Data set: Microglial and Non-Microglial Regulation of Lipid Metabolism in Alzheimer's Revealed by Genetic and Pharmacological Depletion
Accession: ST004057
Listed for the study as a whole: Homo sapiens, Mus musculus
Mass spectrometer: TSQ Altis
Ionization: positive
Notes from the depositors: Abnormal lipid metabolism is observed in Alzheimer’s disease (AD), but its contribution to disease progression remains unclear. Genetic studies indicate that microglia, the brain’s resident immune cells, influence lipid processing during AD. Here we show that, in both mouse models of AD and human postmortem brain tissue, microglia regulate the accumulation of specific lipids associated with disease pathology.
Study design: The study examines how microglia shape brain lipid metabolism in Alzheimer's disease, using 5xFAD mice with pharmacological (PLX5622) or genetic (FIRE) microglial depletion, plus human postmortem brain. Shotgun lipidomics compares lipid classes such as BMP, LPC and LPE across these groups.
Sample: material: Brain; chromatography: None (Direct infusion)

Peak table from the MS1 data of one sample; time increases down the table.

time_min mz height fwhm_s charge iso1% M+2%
0.88 922.9 4.2e5 8 - - -
0.88 910.2 4.0e5 6 1 85 -
0.88 932.5 4.0e5 15 - - -
0.88 891.0 3.8e5 4 - - -
0.88 810.1 3.7e5 3 - - -
0.88 664.9 3.6e5 13 - - -
0.88 913.9 3.6e5 4 - - -
0.88 988.6 3.6e5 5 - - -
0.89 981.3 4.5e5 7 - - -
0.89 956.8 4.3e5 280 - - -
0.89 626.8 4.1e5 6 - - -
0.89 611.7 4.0e5 10 - - -
0.89 933.1 4.0e5 9 - - -
0.89 720.2 3.9e5 12 - - -
0.89 894.9 3.2e5 7 - - -
0.90 874.9 4.6e5 251 - - -
0.90 982.9 4.5e5 8 - - -
0.90 577.5 4.4e5 7 - - -
0.90 702.8 4.2e5 3 - - -
0.90 958.1 3.9e5 8 - - -
0.90 970.9 3.9e5 268 - - -
0.90 996.5 4.1e5 5 - - -
0.90 707.8 4.1e5 5 - - -
0.90 955.1 4.0e5 7 - - -
0.90 998.5 4.0e5 16 - - -
0.90 933.4 3.8e5 4 - - -
0.90 917.6 3.7e5 3 - - -
0.91 829.3 4.2e5 8 - - -
0.91 894.5 4.1e5 269 - - -
0.91 982.3 3.9e5 4 - - -
0.92 894.0 4.0e5 4 - - -
0.92 888.6 3.9e5 8 - - -
0.93 913.7 4.2e5 248 - - -
0.93 963.5 4.0e5 252 - - -
0.93 883.5 3.8e5 4 - - -
0.93 984.3 2.9e5 3 - - -
0.94 884.1 4.3e5 18 - - -
0.94 987.2 4.1e5 6 1 99 -
0.94 977.0 3.6e5 9 - - -
0.94 992.7 3.6e5 7 - - -
